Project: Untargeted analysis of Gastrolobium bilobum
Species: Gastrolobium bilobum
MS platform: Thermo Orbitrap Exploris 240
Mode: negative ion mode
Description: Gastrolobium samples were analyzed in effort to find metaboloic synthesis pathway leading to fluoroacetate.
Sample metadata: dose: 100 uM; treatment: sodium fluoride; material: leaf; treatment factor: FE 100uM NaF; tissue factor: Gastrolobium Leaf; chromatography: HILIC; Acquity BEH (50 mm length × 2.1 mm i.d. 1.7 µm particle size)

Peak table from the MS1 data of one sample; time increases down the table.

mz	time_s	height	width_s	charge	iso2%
192.053	95	7.2e4	1	-	-
256.020	95	5.3e4	2	-	-
389.182	95	1.8e5	1	1	-
342.836	95	5.8e4	6	-	-
80.975	96	2.4e5	7	-	-
138.860	96	2.1e5	8	-	-
147.066	96	1.7e5	3	-	-
68.996	96	1.4e5	2	-	-
226.801	96	1.0e5	4	-	-
234.761	96	8.3e4	2	-	-
300.094	96	8.3e4	1	-	-
159.879	96	7.4e4	3	-	-
326.830	96	6.6e4	7	-	-
79.018	96	5.2e4	3	-	-
157.872	96	1.5e5	7	-	-
293.049	96	1.4e5	2	-	-
376.812	96	9.1e4	7	-	-
210.969	96	7.6e4	4	-	-
180.973	96	6.3e4	6	-	-
194.989	96	6.3e4	3	-	-
75.009	96	1.7e5	6	-	-
190.842	96	9.0e4	4	-	-
166.994	96	5.4e4	6	-	-
330.807	96	5.1e4	1	-	-
228.088	96	7.1e4	1	-	-
207.837	96	5.5e4	1	-	-
195.855	96	5.7e4	2	-	-
215.033	96	6.2e5	4	1	39
185.022	96	2.3e5	5	-	-
266.089	96	1.7e5	1	-	-
179.056	96	1.3e5	3	-	-
249.942	96	1.2e5	3	-	-
170.997	96	1.1e5	1	-	-
157.931	96	9.2e4	5	-	-
145.924	96	6.6e4	3	-	-
153.031	96	6.0e4	2	-	-
131.046	96	5.3e4	1	-	-
214.057	97	1.7e5	1	-	-
208.986	97	1.6e5	8	-	-
358.099	97	1.6e5	1	-	-
142.982	97	1.0e5	6	-	-
342.877	97	6.8e4	1	-	-
341.109	97	5.6e4	1	-	-
140.986	97	5.5e4	2	-	-
174.956	97	5.3e4	6	-	-
242.052	97	3.1e5	4	-	-
151.061	97	2.4e5	2	-	-
203.937	97	8.6e4	3	-	-
225.062	97	6.3e4	3	-	-
226.989	97	5.7e4	3	-	-
129.976	97	5.5e4	6	-	-
404.846	97	5.3e4	2	-	-
197.067	97	3.7e5	1	-	-
362.970	97	3.6e5	16	-	-
265.054	97	1.4e5	1	-	-
285.909	97	9.5e4	7	-	-
175.942	97	7.4e4	3	-	-
325.184	97	6.0e4	1	-	-
96.970	97	5.0e4	4	-	-
212.979	97	1.6e5	15	-	-
68.996	97	1.3e5	1	-	-
273.891	97	1.2e5	6	-	-
146.035	97	6.1e4	2	-	-
159.869	97	5.1e4	1	-	-
116.929	97	3.2e5	5	-	-
479.141	97	2.1e5	1	-	-
469.112	97	1.9e5	1	-	-
177.903	97	1.3e5	4	-	-
318.980	97	1.2e5	13	-	-
471.108	97	8.3e4	1	-	-
117.929	97	7.1e4	1	-	-
233.930	97	5.0e5	7	-	-
118.993	97	2.4e5	15	-	-
188.942	97	1.9e5	5	-	-
496.131	97	1.8e5	1	-	-
493.156	97	1.1e5	1	-	-
208.935	97	1.1e5	2	-	-
195.906	97	9.3e4	2	-	-
510.146	97	7.7e4	1	-	-
316.875	97	7.0e4	7	-	-
296.073	97	6.9e4	1	-	-
240.871	97	6.5e4	5	-	-
248.960	97	5.9e4	6	-	-
227.004	97	5.8e4	1	-	-
362.875	97	5.8e4	5	-	-
236.953	97	5.4e4	3	-	-
173.005	97	5.2e4	9	-	-
194.906	97	3.8e5	4	-	-
168.836	97	3.4e5	5	-	-
172.830	97	2.9e5	6	-	-
299.919	97	1.8e5	4	-	-
138.860	97	1.8e5	2	-	-
326.903	97	1.4e5	4	-	-
144.977	97	1.4e5	4	-	-
248.922	97	1.3e5	6	-	-
483.127	97	1.1e5	1	-	-
224.051	97	1.1e5	1	-	-
269.055	97	1.1e5	1	-	-
126.905	97	8.7e4	2	-	-
143.952	97	7.9e4	4	-	-
202.929	97	7.3e4	7	-	-
183.848	97	5.4e4	2	-	-
170.833	98	4.8e5	6	-	-
330.047	98	3.7e5	3	-	-
300.094	98	2.7e5	1	-	-
174.829	98	1.3e5	4	-	-
175.025	98	1.0e5	2	-	-
351.091	98	8.0e4	1	-	-
98.972	98	7.3e4	5	-	-
274.890	98	6.2e4	2	-	-
160.837	98	6.0e4	1	-	-
100.934	98	5.9e5	4	-	-
144.923	98	5.4e5	4	-	-
283.103	98	5.3e5	1	-	-
170.871	98	5.2e5	8	-	-
180.900	98	3.7e5	8	-	-
185.947	98	1.2e5	5	-	-
168.989	98	1.0e5	6	-	-
607.203	98	8.0e4	1	-	-
156.067	98	6.0e4	4	-	-
141.868	98	1.8e5	1	-	-
128.878	98	1.0e5	1	-	-
102.957	98	9.8e4	2	-	-
176.826	98	5.8e4	4	-	-
172.868	98	3.6e5	7	-	-
127.026	98	2.6e5	1	-	-
173.829	98	1.6e5	1	-	-
359.877	98	1.6e5	1	-	-
357.880	98	1.5e5	1	-	-
129.936	98	1.4e5	5	-	-
321.904	98	1.1e5	1	-	-
248.887	98	1.0e5	2	-	-
238.858	98	8.8e4	1	-	-
327.859	98	6.1e4	1	-	-
174.908	98	6.0e4	1	-	-
315.833	98	5.7e5	1	1	95
296.982	98	2.0e5	1	-	-
234.851	98	1.5e5	1	-	-
192.900	98	1.5e5	1	-	-
295.874	98	1.4e5	1	-	-
319.827	98	1.2e5	1	-	-
267.848	98	5.9e5	1	-	-
265.886	98	2.4e5	1	-	-
255.805	98	1.7e5	1	-	-
269.844	98	1.5e5	1	-	-
303.860	98	1.1e5	1	-	-
196.877	98	7.2e4	1	-	-
440.661	98	4.6e5	1	-	-
165.895	98	8.2e4	1	-	-
217.866	99	5.4e5	1	-	-
438.664	99	5.2e5	1	-	-
184.868	99	4.3e5	2	-	-
183.835	99	3.6e5	1	-	-
300.867	99	1.4e5	1	-	-
203.844	99	5.6e5	1	-	-
221.903	99	5.3e5	2	-	-
163.847	99	4.8e5	1	-	-
411.653	99	4.8e5	1	-	-
125.873	99	3.4e5	1	-	-
127.870	99	3.4e5	2	-	-
211.831	99	3.3e5	1	-	-
223.900	99	2.0e5	1	-	-
165.844	99	1.7e5	1	-	-
150.887	99	2.0e5	1	-	-
120.032	99	1.7e5	1	-	-
94.925	99	4.8e5	1	-	-
191.020	99	2.8e5	2	-	-
218.965	99	2.7e5	2	-	-
70.946	99	4.2e5	1	-	-
227.060	99	4.6e5	2	-	-
142.973	99	3.7e5	1	-	-
119.908	99	2.6e5	2	-	-
287.811	100	4.4e5	1	-	-
162.835	100	3.4e5	1	-	-
220.846	100	3.3e5	1	-	-
163.897	100	5.0e5	2	-	-
335.796	100	4.8e5	1	-	-
227.054	100	4.6e5	2	-	-
222.851	100	4.4e5	2	-	-
151.874	100	4.2e5	1	-	-
223.840	100	4.1e5	1	-	-
220.854	100	5.0e5	1	-	-
215.877	100	4.0e5	1	-	-
177.837	100	3.8e5	2	-	-
254.826	100	2.4e5	1	-	-
110.899	100	5.7e5	1	-	-
170.848	100	3.8e5	2	-	-
100.934	100	4.3e5	2	-	-
118.931	101	4.1e5	1	-	-
370.815	101	1.8e5	1	-	-
287.044	101	4.0e5	1	1	-
371.005	101	1.0e5	1	-	-
204.085	101	7.0e4	1	-	-
844.630	101	7.0e4	1	-	-
266.950	101	5.1e4	2	-	-
634.726	101	9.9e4	2	-	-
759.669	101	7.7e4	1	-	-
800.650	101	7.6e4	1	-	-
842.631	101	5.8e4	1	-	-
548.766	102	4.1e5	2	-	-
550.765	102	1.8e5	2	-	-
801.649	102	8.9e4	1	1	-
843.630	102	5.9e4	1	-	-
632.728	102	1.5e5	2	-	-
384.840	102	6.5e4	1	-	-
885.611	102	5.4e4	1	-	-
248.033	102	6.2e4	1	-	-
468.802	102	5.0e4	1	-	-
716.689	102	8.0e4	2	-	-
758.670	102	6.3e4	2	-	-
718.687	102	5.9e4	2	-	-
479.141	103	2.0e5	1	1	-
370.815	103	1.3e5	1	-	-
288.084	103	1.1e5	1	-	-
454.776	103	1.0e5	1	-	-
98.907	103	1.0e5	1	-	-
456.774	103	6.2e4	2	-	-
448.831	103	1.1e5	2	-	-
532.792	103	9.7e4	1	-	-
242.078	103	9.6e4	1	-	-
372.812	103	8.0e4	1	-	-
223.798	103	7.4e4	1	-	-
288.851	103	9.0e4	1	-	-
462.165	103	1.3e5	1	-	-
442.813	103	7.2e4	2	-	-
446.191	103	6.0e4	1	-	-
438.802	103	5.4e4	3	-	-
195.051	104	1.5e5	4	-	-
354.841	104	9.0e4	3	-	-
182.978	104	6.6e4	7	-	-
364.870	104	1.9e5	4	-	-
358.851	104	1.0e5	4	-	-
162.839	104	8.1e4	3	-	-
203.022	104	2.9e5	1	-	-
170.871	104	9.9e4	4	-	-
160.842	104	9.9e4	3	-	-
172.868	104	8.6e4	4	-	-
272.018	104	8.0e4	1	-	-
118.993	104	2.8e5	1	-	-
156.067	104	1.6e5	1	-	-
185.022	104	1.1e5	2	-	-
553.156	104	5.7e4	1	-	-
201.038	104	5.5e4	1	-	-
218.031	104	2.5e5	1	-	-
149.046	104	8.9e4	5	-	-
101.934	104	6.1e4	5	-	-
547.167	104	5.8e4	1	-	-
174.077	104	5.5e4	1	-	-
100.934	104	4.7e5	5	-	-
279.083	104	4.7e5	1	1	-
144.923	104	4.4e5	6	-	-
197.067	104	3.8e5	1	-	-
296.074	104	2.6e5	1	-	-
226.996	104	2.6e5	1	-	-
143.046	104	1.9e5	1	-	-
347.071	104	1.7e5	1	-	-
411.106	104	1.6e5	1	-	-
276.018	104	9.6e4	1	-	-
317.021	104	7.2e4	1	-	-
385.135	104	6.7e4	1	-	-
145.924	104	6.0e4	3	-	-
158.046	104	5.9e4	1	-	-
319.134	104	5.2e4	0	-	-
421.135	105	2.7e5	1	1	-
187.038	105	2.4e5	1	-	-
151.061	105	2.2e5	1	-	-
165.023	105	1.4e5	1	-	-
229.937	105	1.2e5	1	-	-
189.035	105	8.1e4	1	-	-
104.954	105	7.2e4	6	-	-
206.049	105	6.3e4	1	-	-
282.906	105	5.3e4	3	-	-
327.108	105	6.2e4	1	-	-
68.002	105	1.2e5	1	-	-
270.880	105	8.9e4	4	-	-
192.929	105	7.2e4	11	-	-
159.869	105	5.3e4	2	-	-
132.992	105	2.7e5	4	-	-
426.839	105	1.1e5	5	-	-
224.803	105	1.0e5	2	-	-
310.114	106	1.5e5	1	-	-
300.085	106	5.9e4	1	-	-
182.980	106	5.1e4	3	-	-
280.908	106	2.6e5	5	-	-
432.857	106	1.0e5	2	-	-
274.890	106	8.1e4	5	-	-
254.906	106	7.6e4	5	-	-
338.867	106	6.6e4	5	-	-
182.999	106	6.0e4	4	-	-
184.993	106	5.5e4	3	-	-
341.088	106	9.3e4	1	-	-
232.764	106	5.0e4	1	-	-
157.872	106	1.2e5	2	-	-
113.024	106	5.6e4	1	-	-
264.934	106	2.9e5	10	-	-
348.896	106	1.9e5	4	-	-
196.947	106	1.3e5	5	-	-
500.845	106	5.8e4	3	-	-
363.973	107	5.8e4	7	-	-
163.052	107	1.7e5	1	-	-
350.072	107	1.1e5	1	-	-
366.046	107	9.0e4	1	-	-
167.066	107	5.4e5	1	-	-
282.084	107	4.6e5	1	-	-
165.059	107	3.7e5	1	1	-
142.982	107	3.1e5	4	-	-
161.046	107	1.9e5	1	-	-
99.009	107	1.2e5	1	-	-
318.146	107	9.4e4	1	-	-
416.883	107	8.9e4	4	-	-
434.033	107	5.3e4	1	-	-
318.061	107	5.1e4	1	-	-
172.958	107	5.6e5	9	-	-
187.942	107	4.1e5	1	-	-
229.937	107	2.2e5	1	-	-
276.018	107	2.2e5	1	-	-
317.021	107	9.7e4	1	-	-
328.090	107	8.1e4	1	-	-
236.830	107	6.6e4	3	-	-
112.980	107	5.8e4	1	-	-
142.999	107	5.3e4	1	-	-
177.903	107	5.0e4	9	-	-
144.977	107	3.2e5	8	-	-
226.996	107	2.8e5	4	-	-
356.099	107	1.8e5	1	1	-
160.061	107	1.8e5	1	-	-
174.954	107	1.3e5	5	-	-
237.025	107	1.2e5	1	-	-
305.013	107	1.1e5	2	-	-
187.098	107	1.1e5	2	-	-
325.108	107	7.9e4	1	-	-
196.994	107	6.2e4	6	-	-
484.871	107	6.1e4	3	-	-
184.984	107	5.8e4	4	-	-
172.062	107	5.8e4	1	-	-
275.010	107	5.2e4	1	-	-
197.067	107	3.9e5	1	1	-
342.877	107	1.7e5	5	-	-
180.900	107	1.4e5	7	-	-
379.084	107	5.7e4	1	-	-
112.991	107	5.4e4	1	-	-
188.942	107	5.3e4	2	-	-
381.096	107	5.1e4	1	-	-
187.038	108	4.9e5	1	-	-
151.061	108	3.6e5	1	-	-
116.929	108	2.3e5	10	-	-
189.035	108	1.6e5	1	-	-
389.112	108	1.2e5	1	-	-
210.931	108	1.1e5	3	-	-
391.125	108	1.1e5	1	-	-
265.054	108	1.0e5	1	-	-
316.875	108	6.1e4	3	-	-
468.897	108	5.1e4	3	-	-
66.010	108	8.7e4	5	-	-
154.947	108	5.5e4	8	-	-
248.887	108	5.4e4	3	-	-
410.865	108	1.6e5	4	-	-
227.061	108	5.3e4	3	-	-
102.957	108	2.3e5	5	-	-
194.906	108	1.9e5	5	-	-
335.891	108	7.3e4	1	-	-
322.893	108	6.1e4	3	-	-
182.897	108	5.5e4	6	-	-
443.120	108	2.3e5	1	1	-
260.063	108	2.1e5	1	-	-
245.984	108	7.5e4	4	-	-
119.035	108	3.4e5	1	-	-
384.072	108	1.3e5	1	-	-
310.115	108	1.0e5	1	-	-
101.024	108	8.3e4	2	-	-
227.054	108	7.6e4	4	-	-
173.957	108	7.1e4	7	-	-
533.151	108	3.7e5	1	1	-
523.122	108	2.6e5	1	1	28
601.139	108	9.9e4	1	-	-
550.141	108	8.6e4	1	-	-
102.949	108	5.2e4	2	-	-
79.018	108	5.1e4	2	-	-
241.047	109	5.0e5	2	-	-
208.935	109	2.5e5	6	-	-
210.969	109	1.0e5	4	-	-
354.141	109	8.6e4	1	-	-
220.960	109	8.4e4	4	-	-
146.035	109	5.6e4	2	-	-
398.107	109	5.5e4	1	-	-
184.993	109	5.2e4	7	-	-
435.091	109	3.1e5	1	1	-
366.096	109	1.1e5	1	-	-
444.112	109	7.2e4	1	-	-
513.033	109	7.0e4	1	-	-
376.125	109	6.4e4	1	-	-
232.119	109	6.2e4	3	-	-
519.052	109	5.2e4	1	-	-
581.021	109	5.1e4	1	-	-
93.008	109	5.6e5	5	-	-
330.120	109	3.0e5	1	1	-
393.115	109	9.9e4	1	-	-
503.078	109	8.9e4	1	-	-
571.066	109	5.5e4	1	-	-
138.860	109	1.6e5	11	-	-
